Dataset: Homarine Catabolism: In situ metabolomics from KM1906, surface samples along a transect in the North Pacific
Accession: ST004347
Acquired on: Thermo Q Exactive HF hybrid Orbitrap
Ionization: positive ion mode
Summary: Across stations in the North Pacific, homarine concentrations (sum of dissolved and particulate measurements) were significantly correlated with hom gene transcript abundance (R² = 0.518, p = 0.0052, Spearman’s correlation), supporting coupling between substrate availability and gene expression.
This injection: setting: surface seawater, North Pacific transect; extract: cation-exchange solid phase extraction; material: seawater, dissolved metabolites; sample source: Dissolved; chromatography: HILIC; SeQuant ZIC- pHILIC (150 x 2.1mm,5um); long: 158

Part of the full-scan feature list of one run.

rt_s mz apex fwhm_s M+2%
128 189.113 4.9e4 49 -
128 164.092 4.2e4 5 -
128 445.000 3.9e4 7 -
128 457.071 3.8e4 5 -
128 134.071 2.9e4 7 -
128 198.128 2.2e4 14 -
128 167.118 2.2e4 16 -
128 256.155 1.8e4 9 -
128 146.118 1.7e4 7 -
129 212.165 6.5e4 8 -
129 143.118 6.2e4 7 -
129 177.112 4.6e4 6 -
129 160.076 3.5e4 12 -
129 160.133 3.4e4 25 -
129 240.123 2.9e4 8 -
129 463.230 1.9e4 5 -
129 156.991 1.7e4 12 -
130 521.359 4.4e4 10 -
130 275.233 2.7e4 7 -
130 84.058 2.5e4 10 -
130 116.053 2.4e4 5 -
130 101.108 2.3e4 12 -
130 69.045 2.3e4 21 -
130 68.050 2.2e4 14 -
130 360.223 2.0e4 5 -
130 122.060 5.9e4 12 -
130 134.060 5.5e4 7 -
130 184.097 4.9e4 15 -
130 157.076 3.7e4 13 -
130 384.359 3.7e4 46 -
130 237.972 3.2e4 6 -
130 171.055 2.1e4 10 -
131 198.053 4.6e4 5 -
131 131.061 4.4e4 6 -
132 234.170 6.6e4 8 -
132 226.084 3.7e4 4 -
132 182.154 2.8e4 7 -
132 163.087 2.4e4 4 -
133 210.106 5.0e4 4 -
133 254.046 4.7e4 6 -
133 271.996 4.3e4 7 -
133 386.239 2.8e4 4 -
133 462.027 2.7e4 6 -
133 190.098 2.0e4 5 -
134 206.081 7.0e4 5 -
134 208.118 6.6e4 4 -
134 224.071 6.5e4 6 -
134 150.085 6.5e4 6 -
134 178.086 5.8e4 8 -
134 137.071 5.7e4 8 -
134 346.175 5.3e4 6 -
134 173.117 5.2e4 7 -
134 140.071 4.8e4 9 -
134 225.135 4.6e4 5 -
134 167.082 3.9e4 8 -
134 105.045 3.0e4 7 -
134 262.144 2.9e4 34 -
134 170.154 2.8e4 7 -
135 208.097 7.6e4 5 -
135 195.134 7.6e4 4 -
135 232.154 7.5e4 4 -
135 180.066 7.4e4 4 -
135 154.086 7.2e4 10 -
135 256.166 6.4e4 5 -
135 141.091 6.1e4 6 -
135 245.150 5.9e4 5 -
135 230.970 5.7e4 8 -
135 212.128 5.6e4 4 -
135 198.113 5.6e4 16 -
135 262.165 5.4e4 4 -
135 312.229 5.4e4 4 -
135 211.108 5.3e4 6 -
135 209.129 5.3e4 6 -
135 204.123 5.3e4 6 -
135 181.097 5.1e4 10 -
135 141.102 5.0e4 17 -
135 216.123 5.0e4 8 -
135 192.102 4.9e4 5 -
135 197.128 4.9e4 13 -
135 222.112 4.9e4 7 -
135 316.197 4.8e4 5 -
135 210.113 4.6e4 6 -
135 264.181 4.6e4 7 -
135 129.091 4.6e4 8 -
135 127.087 4.5e4 63 -
135 83.050 4.5e4 7 -
135 195.113 4.4e4 8 -
135 196.097 4.3e4 7 -
135 183.113 4.3e4 16 -
135 159.113 4.1e4 10 -
135 221.129 4.0e4 7 -
135 197.071 4.0e4 10 -
135 84.081 3.9e4 21 -
135 223.108 3.7e4 6 -
135 213.123 3.7e4 6 -
135 218.139 3.7e4 9 -
135 165.091 3.7e4 8 -
135 214.144 3.6e4 21 -
135 224.128 3.5e4 8 -
135 179.082 3.5e4 7 -
